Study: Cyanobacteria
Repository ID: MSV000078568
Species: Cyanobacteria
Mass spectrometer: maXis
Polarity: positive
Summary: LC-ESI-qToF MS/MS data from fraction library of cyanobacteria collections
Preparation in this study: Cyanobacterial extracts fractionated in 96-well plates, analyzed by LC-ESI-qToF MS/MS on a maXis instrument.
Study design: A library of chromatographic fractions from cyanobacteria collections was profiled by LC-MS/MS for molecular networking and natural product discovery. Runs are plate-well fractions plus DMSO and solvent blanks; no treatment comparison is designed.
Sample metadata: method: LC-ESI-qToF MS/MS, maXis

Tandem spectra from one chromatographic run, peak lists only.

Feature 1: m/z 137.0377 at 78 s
> 97.0259 0.06
> 97.9937 0.51
> 98.9917 0.13
> 100.0014 0.11
> 106.9982 1.00
> 116.0039 0.72
> 116.9292 0.08
> 125.0071 0.11
> 134.9388 0.14
> 134.9796 0.06

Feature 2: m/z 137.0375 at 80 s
> 97.9924 0.63
> 106.9991 1.00
> 108.0018 0.09
> 116.0035 0.66
> 116.9637 0.13
> 117.0009 0.09
> 119.0060 0.16
> 124.9723 0.10
> 125.0081 0.10
> 134.9421 0.27

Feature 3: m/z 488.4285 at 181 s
> 237.0925 0.09
> 241.1086 0.12
> 255.1172 1.00
> 255.1573 0.09
> 256.1260 0.11
> 267.1120 0.14
> 273.0764 0.09
> 389.0813 0.10
> 413.2707 0.10
> 476.2361 0.09

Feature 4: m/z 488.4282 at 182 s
> 192.9776 0.04
> 253.1049 0.03
> 255.1189 1.00
> 256.1216 0.21
> 257.1219 0.07
> 357.6675 0.03
> 373.9978 0.04
> 381.1330 0.03
> 470.2961 0.03
> 471.2757 0.04

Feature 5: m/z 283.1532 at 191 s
> 107.0839 0.04
> 151.0746 0.06
> 179.1052 0.04
> 193.0829 0.03
> 223.0925 0.05
> 239.0864 0.27
> 240.0931 0.04
> 257.1224 0.04
> 263.1981 0.06
> 281.1355 1.00

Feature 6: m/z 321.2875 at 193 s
> 110.1300 0.45
> 155.0364 0.45
> 173.0786 0.45
> 237.0776 0.45
> 241.0990 1.00
> 247.1357 0.54
> 284.9683 0.48
> 303.2304 0.58
> 319.1442 0.59
> 319.2175 1.00

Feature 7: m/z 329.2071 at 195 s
> 123.0451 0.76
> 147.1133 0.94
> 199.1085 1.00
> 199.1411 0.71
> 222.0883 0.64
> 247.1387 0.70
> 261.1780 0.59
> 313.1798 0.64
> 314.1859 0.69
> 327.1154 0.72

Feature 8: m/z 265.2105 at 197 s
> 107.0839 0.66
> 131.0834 0.95
> 146.1011 0.65
> 161.0941 0.85
> 167.0724 0.61
> 170.1115 0.65
> 197.0832 0.75
> 246.1774 0.90
> 249.2050 0.86
> 263.1909 1.00

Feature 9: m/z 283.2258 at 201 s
> 134.1288 0.12
> 151.0682 0.12
> 155.0656 0.14
> 203.1021 1.00
> 204.1053 0.38
> 216.1036 0.13
> 238.0778 0.17
> 245.1873 0.17
> 281.1340 0.57
> 281.2112 0.12

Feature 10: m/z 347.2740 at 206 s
> 107.0421 0.34
> 133.0639 0.38
> 189.0900 0.40
> 207.0981 1.00
> 244.1355 0.43
> 303.1608 0.44
> 304.1546 0.36
> 314.1833 0.40
> 331.1931 0.60
> 345.1638 0.38

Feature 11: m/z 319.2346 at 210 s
> 162.9715 0.68
> 191.1016 0.40
> 207.0987 1.00
> 208.1100 0.43
> 240.9861 0.52
> 241.1030 0.45
> 295.1173 0.61
> 313.1443 0.45
> 317.1721 0.55
> 317.2049 0.44

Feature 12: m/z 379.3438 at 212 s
> 142.9363 0.65
> 158.9622 0.73
> 161.0746 0.78
> 182.0803 0.88
> 200.0879 0.63
> 249.9009 0.73
> 263.1193 1.00
> 291.0933 0.72
> 301.1935 0.76
> 325.2153 0.68

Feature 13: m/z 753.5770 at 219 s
> 189.0496 0.11
> 191.0659 0.26
> 231.0948 0.11
> 267.1014 0.11
> 283.1039 0.12
> 323.1243 0.11
> 387.1482 0.14
> 389.1908 1.00
> 390.1931 0.37
> 411.1756 0.16

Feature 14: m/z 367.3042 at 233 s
> 195.0952 0.18
> 205.0807 0.12
> 207.0971 1.00
> 208.1013 0.12
> 221.1111 0.35
> 279.1201 0.12
> 325.1381 0.41
> 333.2016 0.43
> 334.2052 0.14
> 365.1897 0.16

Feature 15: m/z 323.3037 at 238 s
> 153.0935 0.54
> 163.1143 0.51
> 249.0739 0.50
> 267.2773 0.69
> 277.2266 0.58
> 280.0348 0.62
> 295.2198 0.68
> 305.2098 0.80
> 321.1996 1.00
> 321.2309 0.80

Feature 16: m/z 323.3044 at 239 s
> 123.0433 0.93
> 135.0781 1.00
> 181.1038 0.95
> 196.0736 0.86
> 207.1478 0.92
> 233.1474 0.85
> 242.9738 0.78
> 245.1472 0.90
> 261.1563 0.80
> 263.1672 0.92

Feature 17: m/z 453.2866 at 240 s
> 125.9749 0.74
> 176.1087 0.88
> 328.1326 0.82
> 336.0137 0.80
> 336.6525 0.88
> 373.1764 0.84
> 374.1738 0.80
> 410.1447 0.74
> 411.1046 0.84
> 413.2639 1.00

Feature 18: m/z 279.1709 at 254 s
> 123.0764 0.25
> 133.0983 0.28
> 188.1074 0.26
> 201.0460 0.25
> 203.1053 0.25
> 238.2441 0.26
> 243.0824 0.28
> 261.1843 0.42
> 277.1368 0.51
> 277.1754 1.00

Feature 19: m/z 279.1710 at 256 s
> 121.0640 0.20
> 149.0909 0.32
> 149.1363 0.19
> 185.1356 0.19
> 197.9088 0.27
> 203.0319 0.19
> 209.0509 0.26
> 240.9767 0.28
> 255.0457 0.18
> 277.1751 1.00

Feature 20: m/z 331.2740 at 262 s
> 121.0965 0.45
> 131.0856 0.50
> 201.0898 0.38
> 241.1162 0.34
> 242.1288 0.43
> 255.1113 0.34
> 283.1270 1.00
> 287.2010 0.51
> 315.1950 0.41
> 329.1700 0.66

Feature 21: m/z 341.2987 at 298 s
> 97.0169 0.14
> 215.1521 0.18
> 258.7262 0.15
> 261.2711 0.15
> 289.1020 0.19
> 305.2366 0.16
> 323.1613 0.19
> 323.1957 0.33
> 325.2161 0.21
> 339.1906 1.00

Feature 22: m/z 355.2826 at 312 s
> 95.0841 0.78
> 131.0875 0.72
> 225.1633 0.66
> 233.0926 0.68
> 294.1740 0.68
> 319.1664 0.77
> 325.1799 0.91
> 327.1761 0.92
> 353.1688 0.69
> 355.2794 1.00

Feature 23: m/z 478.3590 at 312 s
> 154.9425 0.80
> 169.0130 0.90
> 249.9979 0.83
> 290.1020 1.00
> 320.0987 0.83
> 333.1953 0.83
> 417.1876 1.00
> 471.1305 0.88
> 472.3928 0.98
> 475.2652 0.93

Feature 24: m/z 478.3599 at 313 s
> 154.9917 0.49
> 155.1355 0.52
> 239.0921 0.67
> 257.1019 1.00
> 275.1131 0.71
> 319.1551 0.63
> 323.1466 0.56
> 325.1667 0.51
> 403.1825 0.55
> 428.4576 0.58

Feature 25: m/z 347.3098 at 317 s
> 82.0436 0.60
> 109.1272 0.64
> 156.1265 0.65
> 174.1561 0.62
> 223.1571 0.63
> 261.1708 0.69
> 279.1868 0.91
> 291.1893 1.00
> 322.2106 0.66
> 323.2190 0.91

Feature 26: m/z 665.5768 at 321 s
> 267.2476 0.09
> 268.2615 0.15
> 309.2806 0.18
> 337.3223 0.16
> 353.3307 0.10
> 355.3428 1.00
> 356.3478 0.33
> 357.3589 0.10
> 359.3714 0.09
> 375.3798 0.10

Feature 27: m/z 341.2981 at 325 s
> 131.1508 0.44
> 134.1508 0.44
> 155.1706 0.58
> 196.1111 0.39
> 229.1762 0.74
> 275.3185 0.83
> 293.3405 0.51
> 323.3430 1.00
> 325.3119 0.52
> 339.3410 0.93

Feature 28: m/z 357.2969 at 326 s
> 149.1234 0.11
> 229.1834 0.06
> 229.2206 0.38
> 230.2233 0.16
> 233.2171 0.07
> 270.2780 1.00
> 271.2834 0.18
> 287.2856 0.06
> 355.3444 0.09
> 355.4350 0.07

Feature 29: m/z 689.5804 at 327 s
> 251.2131 0.28
> 252.2140 0.08
> 291.2624 0.10
> 309.2780 0.08
> 355.3429 0.20
> 357.3617 0.38
> 377.3966 0.09
> 379.3531 1.00
> 380.3564 0.33
> 381.3625 0.08

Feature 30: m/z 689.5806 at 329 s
> 229.1715 0.14
> 251.1560 0.30
> 309.2190 0.15
> 355.2620 0.23
> 357.2843 0.46
> 361.2520 0.20
> 377.3101 0.30
> 378.3185 0.16
> 379.2688 1.00
> 380.2718 0.28

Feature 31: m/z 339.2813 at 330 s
> 135.0761 0.77
> 186.7754 0.59
> 190.1690 0.52
> 210.1901 0.59
> 211.0618 0.92
> 251.0941 0.73
> 291.1885 0.74
> 301.2179 0.68
> 323.1978 1.00
> 325.0685 0.52

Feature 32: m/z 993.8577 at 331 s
> 251.0936 0.23
> 315.1234 0.81
> 331.1545 0.71
> 349.1665 0.55
> 355.1563 1.00
> 356.1582 0.31
> 367.1776 0.26
> 373.1669 0.45
> 379.1831 0.31
> 665.3730 0.24

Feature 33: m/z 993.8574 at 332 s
> 315.1244 0.69
> 331.1553 0.42
> 349.1656 0.62
> 350.1710 0.19
> 355.1550 1.00
> 356.1596 0.38
> 367.1788 0.22
> 373.1656 0.58
> 374.1674 0.29
> 379.1841 0.32

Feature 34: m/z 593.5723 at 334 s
> 147.1100 0.16
> 199.1449 0.15
> 207.0956 0.48
> 208.1032 0.11
> 275.2009 0.16
> 276.2104 0.17
> 307.1503 0.16
> 309.2007 1.00
> 310.2048 0.31
> 331.1539 0.13

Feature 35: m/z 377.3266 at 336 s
> 97.0687 0.12
> 118.0811 0.13
> 121.1219 0.13
> 150.1012 0.12
> 232.1378 0.12
> 239.1833 0.12
> 331.1935 0.14
> 349.1642 0.15
> 375.2137 0.61
> 375.2485 1.00

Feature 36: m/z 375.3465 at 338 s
> 133.1013 0.49
> 211.1557 0.53
> 223.1360 0.51
> 275.0966 0.71
> 285.1587 0.49
> 285.1889 0.60
> 315.1279 0.59
> 315.2054 0.48
> 358.2009 1.00
> 373.1645 0.70

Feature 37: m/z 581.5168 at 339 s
> 129.0703 0.61
> 148.9913 0.65
> 173.1296 1.00
> 190.9993 0.61
> 269.1397 0.77
> 269.2018 0.81
> 275.1952 0.71
> 331.1621 0.62
> 358.2620 0.61
> 385.6806 0.66

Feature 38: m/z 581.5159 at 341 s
> 145.0961 0.89
> 157.0964 0.56
> 189.1237 0.66
> 197.1419 0.57
> 203.1380 0.82
> 271.1344 0.58
> 275.1972 1.00
> 349.1748 0.62
> 415.2167 0.59
> 579.4315 0.97

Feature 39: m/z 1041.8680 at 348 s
> 235.0622 0.26
> 253.0723 0.17
> 355.1562 1.00
> 356.1597 0.27
> 373.1660 0.43
> 374.1678 0.19
> 379.1833 0.13
> 551.2654 0.13
> 671.3539 0.14
> 689.3705 0.13

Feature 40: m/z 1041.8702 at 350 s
> 213.0427 0.16
> 235.0614 0.12
> 253.0742 0.13
> 275.0913 0.21
> 355.1558 1.00
> 356.1582 0.30
> 373.1652 0.66
> 379.1788 0.17
> 499.2252 0.13
> 511.2311 0.12

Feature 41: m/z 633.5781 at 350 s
> 143.0854 0.12
> 145.1006 0.11
> 299.1986 0.13
> 301.1744 1.00
> 317.2063 0.13
> 323.2110 0.12
> 355.1563 0.11
> 379.1851 0.24
> 380.1847 0.12
> 380.2732 0.10

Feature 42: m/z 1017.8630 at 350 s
> 217.0524 0.16
> 315.1226 0.15
> 331.1557 0.29
> 349.1698 0.19
> 355.1543 1.00
> 356.1590 0.22
> 357.1649 0.20
> 371.1523 0.15
> 373.1665 0.77
> 527.2711 0.13

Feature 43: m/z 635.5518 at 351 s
> 161.1320 0.15
> 215.1414 0.13
> 299.2018 0.16
> 301.1727 1.00
> 302.1787 0.22
> 317.2083 0.16
> 361.1713 0.12
> 379.1855 0.30
> 380.1942 0.20
> 615.4075 0.13

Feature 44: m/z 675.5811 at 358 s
> 339.2433 0.18
> 341.1938 0.20
> 343.2231 0.48
> 344.2238 0.16
> 349.1940 1.00
> 350.2018 0.25
> 357.2017 0.23
> 359.2170 0.34
> 421.2291 0.27
> 673.3718 0.16

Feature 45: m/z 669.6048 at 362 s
> 151.0354 0.16
> 191.0644 0.12
> 206.1242 0.14
> 247.1293 0.13
> 317.2029 0.14
> 335.2164 0.61
> 336.2195 0.16
> 357.2022 1.00
> 358.2036 0.35
> 359.2145 0.12

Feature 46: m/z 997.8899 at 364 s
> 251.0937 0.56
> 269.1050 0.55
> 333.1715 1.00
> 334.1745 0.36
> 351.1816 0.94
> 355.1549 0.51
> 369.1939 0.48
> 373.1667 0.39
> 545.3121 0.32
> 668.3865 0.32

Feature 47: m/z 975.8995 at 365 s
> 251.0927 0.31
> 269.1030 0.26
> 333.1711 1.00
> 334.1749 0.27
> 351.1812 0.86
> 352.1858 0.19
> 357.1990 0.16
> 369.1935 0.31
> 545.3111 0.37
> 645.4019 0.23

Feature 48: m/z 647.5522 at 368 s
> 207.0974 0.56
> 208.1019 0.08
> 247.1282 0.11
> 317.2076 0.11
> 333.1740 0.06
> 335.1519 0.09
> 335.2177 1.00
> 336.2211 0.24
> 351.1819 0.05
> 353.1609 0.11

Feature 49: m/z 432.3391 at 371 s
> 68.9938 0.17
> 147.9603 0.17
> 213.0683 0.16
> 276.1060 0.17
> 319.1867 1.00
> 320.1885 0.22
> 332.6773 0.16
> 333.1930 0.16
> 335.2145 0.57
> 343.2329 0.17

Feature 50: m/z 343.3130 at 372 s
> 117.0709 0.48
> 131.0830 0.34
> 143.0836 0.39
> 159.1180 0.32
> 211.1464 0.31
> 271.1668 0.37
> 325.2104 0.58
> 326.2188 0.52
> 341.1696 0.73
> 341.2051 1.00

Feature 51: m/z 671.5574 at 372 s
> 189.0859 0.12
> 230.1256 0.23
> 247.1293 0.12
> 271.1281 0.15
> 335.2172 0.22
> 339.1933 0.10
> 357.1981 0.18
> 359.2180 1.00
> 360.2198 0.22
> 361.2297 0.10

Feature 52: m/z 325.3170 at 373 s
> 107.0846 0.21
> 115.0701 0.14
> 147.0777 0.21
> 157.0933 0.15
> 207.0952 0.21
> 246.0803 0.14
> 249.1475 0.19
> 313.1592 0.15
> 323.1770 0.21
> 323.2163 1.00

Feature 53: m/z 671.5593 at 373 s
> 207.0986 0.09
> 230.1244 0.09
> 271.1283 0.42
> 335.2166 0.44
> 336.2187 0.09
> 339.1927 0.18
> 341.2058 0.27
> 359.2166 1.00
> 360.2195 0.17
> 361.2308 0.11

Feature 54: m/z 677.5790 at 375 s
> 271.1266 0.22
> 339.1888 0.27
> 341.2072 0.62
> 342.2071 0.31
> 343.2215 0.52
> 344.2236 0.15
> 359.2164 0.37
> 361.2328 1.00
> 362.2353 0.51
> 381.1977 0.17

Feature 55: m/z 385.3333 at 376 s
> 215.1066 0.74
> 256.1404 0.96
> 257.1448 0.45
> 275.1938 0.63
> 297.1458 0.47
> 338.1765 0.47
> 366.2038 0.63
> 367.2146 0.50
> 383.2159 1.00
> 383.2720 0.54

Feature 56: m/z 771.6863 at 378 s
> 267.0601 0.90
> 292.9986 0.56
> 361.2307 0.61
> 391.1834 0.62
> 431.2598 1.00
> 433.2943 0.69
> 435.0605 0.80
> 435.2173 0.62
> 630.2983 0.55
> 768.4662 0.55

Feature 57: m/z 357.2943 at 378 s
> 135.0747 0.22
> 189.0861 0.49
> 191.0643 0.38
> 193.0806 0.19
> 229.0805 0.23
> 230.1255 1.00
> 271.1264 0.97
> 271.1643 0.21
> 272.1269 0.22
> 335.1469 0.20

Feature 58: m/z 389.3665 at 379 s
> 145.1030 0.46
> 203.1944 0.47
> 251.0944 0.51
> 262.1727 0.79
> 321.0800 0.49
> 351.1880 0.50
> 372.1861 0.45
> 386.2368 0.50
> 387.1988 0.45
> 387.2480 1.00

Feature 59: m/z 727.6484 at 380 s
> 302.2011 0.10
> 361.2330 1.00
> 362.2355 0.49
> 363.2345 0.08
> 385.2326 0.16
> 386.2406 0.10
> 387.2487 0.16
> 388.2852 0.08
> 389.2618 0.20
> 391.2464 0.08

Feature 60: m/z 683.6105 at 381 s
> 331.1039 0.17
> 345.2411 0.23
> 348.2816 0.36
> 349.1758 0.18
> 359.2148 0.33
> 361.2324 1.00
> 362.2354 0.34
> 384.2227 0.21
> 385.2280 0.17
> 386.2473 0.19
